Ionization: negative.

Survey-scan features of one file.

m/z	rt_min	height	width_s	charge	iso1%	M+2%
447.259	14.78	4.2e1	18	-	-	-
200.894	14.85	3.5e1	20	-	-	-
353.202	15.03	3.0e1	26	-	-	-
156.898	15.03	2.7e1	18	-	-	-
803.572	15.07	3.4e1	10	-	-	-
161.894	15.13	3.2e1	37	-	-	-
144.894	15.15	3.6e1	10	-	-	-
713.196	15.19	3.1e1	9	-	-	-
159.894	15.20	4.4e1	21	-	-	-
156.895	15.25	3.5e1	46	-	-	-
925.237	15.29	3.4e1	13	-	-	-
158.893	15.29	3.0e1	15	-	-	-
178.844	15.30	2.6e1	12	-	-	-
159.894	15.34	4.1e1	38	-	-	-
164.898	15.34	2.9e1	6	-	-	-
802.563	15.37	7.2e1	57	-	-	-
164.896	15.37	3.0e1	32	-	-	-
146.900	15.41	3.3e1	36	-	-	-
803.575	15.44	3.0e1	15	-	-	-
162.894	15.46	5.4e1	74	-	-	-
926.237	15.54	2.9e1	16	-	-	-
713.182	15.58	4.6e1	55	-	-	-
117.928	15.59	4.7e1	63	-	-	-
161.895	15.61	3.3e1	28	-	-	-
925.227	15.63	3.6e1	23	-	-	-
116.927	15.64	1.9e2	165	-	-	-
325.186	15.68	2.8e1	52	-	-	-
160.895	15.70	4.2e1	21	-	-	-
325.190	15.73	3.1e1	7	-	-	-
355.168	15.75	2.5e1	7	-	-	-
144.889	15.75	2.5e1	6	-	-	-
925.239	15.80	4.5e1	16	-	-	-
134.896	15.81	3.4e1	65	-	-	-
117.925	15.85	4.4e1	13	-	-	-
178.844	15.87	2.8e1	32	-	-	-
164.898	15.87	2.6e1	29	-	-	-
160.893	15.93	2.8e1	18	-	-	-
713.184	16.10	3.9e1	27	-	-	-
117.927	16.21	4.7e1	45	-	-	-
925.232	16.21	3.6e1	32	-	-	-
162.890	16.21	2.8e1	11	-	-	-
162.895	16.22	2.8e1	27	-	-	-
101.936	16.24	3.5e1	18	-	-	-
200.859	16.26	6.9e1	22	-	-	-
926.241	16.26	2.6e1	19	-	-	-
101.936	16.39	2.6e1	11	-	-	-
200.859	16.48	8.4e1	7	-	-	-
182.992	16.51	2.6e1	21	-	-	-
113.928	16.56	3.2e1	83	-	-	-
200.858	16.60	9.2e1	74	-	-	-
383.707	16.61	3.9e1	36	-	-	-
199.852	16.66	5.7e1	54	-	-	-
101.934	16.82	3.4e1	58	-	-	-
184.866	16.82	2.8e1	55	-	-	-
201.856	16.87	2.6e1	9	-	-	-
713.187	16.92	2.7e1	23	-	-	-
713.182	16.97	3.0e1	17	-	-	-
182.991	16.99	3.0e1	24	-	-	-
115.920	17.07	3.4e2	147	-	-	-
100.934	17.07	1.8e2	123	-	-	-
293.178	17.07	3.6e1	27	-	-	-
117.925	17.16	4.0e1	55	-	-	-
182.988	17.26	3.2e1	30	-	-	-
925.224	17.29	4.6e1	15	-	-	-
713.197	17.29	3.2e1	7	-	-	-
199.853	17.40	3.6e1	5	-	-	-
820.529	17.48	4.1e1	6	-	-	-
925.245	17.51	3.5e1	14	1	60	-
293.179	17.58	6.1e1	33	-	-	-
713.183	17.60	2.9e1	28	-	-	-
182.992	17.62	3.3e1	12	-	-	-
117.927	17.63	3.3e1	14	-	-	-
169.878	17.65	3.5e1	14	-	-	-
485.282	17.65	2.8e1	27	-	-	-
167.880	17.65	2.6e1	11	-	-	-
520.914	17.70	4.5e1	5	-	-	-
248.961	17.72	9.0e1	7	-	-	-
452.924	17.72	5.1e1	7	-	-	-
316.950	17.74	6.1e1	8	-	-	-
384.940	17.74	4.8e1	8	-	-	-
160.912	17.75	7.3e1	9	-	-	-
112.986	17.77	1.5e2	79	-	-	-
738.611	17.80	4.2e1	5	-	-	-
146.899	17.84	4.3e1	10	-	-	-
122.970	17.86	3.5e1	3	-	-	-
103.922	17.89	6.0e1	13	-	-	-
104.932	17.89	2.8e1	5	-	-	-
513.689	17.91	2.7e1	11	-	-	-
537.719	17.92	4.9e1	7	-	-	-
100.966	17.92	4.1e1	9	-	-	-
263.868	17.94	5.0e1	8	-	-	-
391.789	17.94	3.9e1	9	-	-	-
527.694	17.94	3.8e1	6	-	-	-
732.588	17.94	3.2e1	11	-	-	-
673.642	17.94	3.1e1	7	-	-	-
352.854	17.96	1.6e2	9	-	-	-
146.939	17.96	1.2e2	11	-	-	-
217.860	17.96	9.9e1	9	-	-	-
102.951	17.96	9.6e1	15	-	-	-
424.777	17.96	6.6e1	8	-	-	-
218.866	17.96	6.0e1	12	-	-	-
336.857	17.96	4.7e1	12	-	-	-
469.786	17.96	4.3e1	11	-	-	-
173.869	17.96	4.2e1	10	-	-	-
508.714	17.96	2.8e1	11	-	-	-
307.859	17.97	1.2e2	12	-	-	-
190.930	17.97	9.4e1	7	-	-	-
395.781	17.97	4.9e1	10	-	-	-
498.711	17.97	4.3e1	12	-	-	-
336.862	17.97	4.2e1	9	-	-	-
290.797	17.97	2.5e1	7	-	-	-
173.873	17.99	3.8e1	20	-	-	-
190.879	17.99	3.6e1	9	-	-	-
541.710	18.01	6.2e1	11	-	-	-
755.550	18.01	2.8e1	5	-	-	-
759.544	18.01	2.8e1	8	-	-	-
452.725	18.03	3.1e1	8	-	-	-
418.753	18.03	3.1e1	5	-	-	-
335.768	18.03	3.0e1	10	-	-	-
333.762	18.03	2.6e1	12	-	-	-
332.766	18.04	2.7e1	9	-	-	-
363.724	18.08	3.6e1	17	-	-	-
143.899	18.08	3.5e1	20	-	-	-
359.719	18.08	3.1e1	18	-	-	-
140.898	18.08	2.7e1	8	-	-	-
164.894	18.09	7.4e1	47	-	-	-
146.897	18.09	6.3e1	33	-	-	-
361.721	18.09	3.8e1	12	-	-	-
190.883	18.09	3.6e1	6	-	-	-
360.718	18.09	3.4e1	12	-	-	-
301.785	18.09	3.2e1	11	-	-	-
449.689	18.11	3.7e1	7	-	-	-
361.714	18.11	3.6e1	21	-	-	-
144.898	18.11	3.2e1	31	-	-	-
216.828	18.11	3.0e1	19	-	-	-
215.825	18.11	2.6e1	17	-	-	-
784.460	18.11	2.5e1	9	-	-	-
420.758	18.13	3.4e1	9	-	-	-
357.720	18.13	3.2e1	13	-	-	-
310.791	18.13	3.1e1	10	-	-	-
303.788	18.14	4.5e1	11	-	-	-
450.688	18.14	3.2e1	7	-	-	-
304.787	18.16	7.7e1	30	-	-	-
308.788	18.16	5.7e1	10	-	-	-
307.789	18.16	5.1e1	30	-	-	-
567.641	18.16	2.6e1	6	-	-	-
302.786	18.18	6.1e1	32	-	-	-
300.785	18.18	4.4e1	12	-	-	-
404.717	18.20	2.5e1	7	-	-	-
190.886	18.20	2.5e1	13	-	-	-
308.784	18.21	5.1e1	36	-	-	-
250.947	18.21	3.4e1	9	-	-	-
301.790	18.23	3.8e1	9	-	-	-
140.902	18.23	2.7e1	47	-	-	-
303.783	18.28	3.1e1	5	-	-	-
301.795	18.30	2.6e1	14	-	-	-
310.786	18.31	3.6e1	6	-	-	-
359.712	18.31	2.5e1	12	-	-	-
305.788	18.38	4.9e1	8	-	-	-
248.940	18.38	4.2e1	30	-	-	-
310.787	18.43	2.7e1	20	-	-	-
303.781	18.43	2.5e1	5	-	-	-
140.899	18.48	2.5e1	12	-	-	-
246.936	18.52	3.4e1	23	-	-	-
250.944	18.57	4.1e1	48	-	-	-
247.940	18.59	2.5e1	60	-	-	-
246.941	18.62	3.3e1	7	-	-	-
305.785	18.62	2.8e1	7	-	-	-
307.792	18.72	2.8e1	8	-	-	-
246.937	18.74	4.2e1	46	-	-	-
306.785	18.74	3.3e1	14	-	-	-
161.892	18.82	4.5e1	9	-	-	-
248.942	18.82	3.7e1	7	-	-	-
302.785	18.86	3.0e1	7	-	-	-
307.789	18.86	3.0e1	9	-	-	-
303.789	18.91	3.1e1	27	-	-	-
304.783	18.93	3.6e1	5	-	-	-
248.939	19.01	4.1e1	18	-	-	-
307.789	19.08	2.6e1	10	-	-	-
304.788	19.16	3.5e1	15	-	-	-
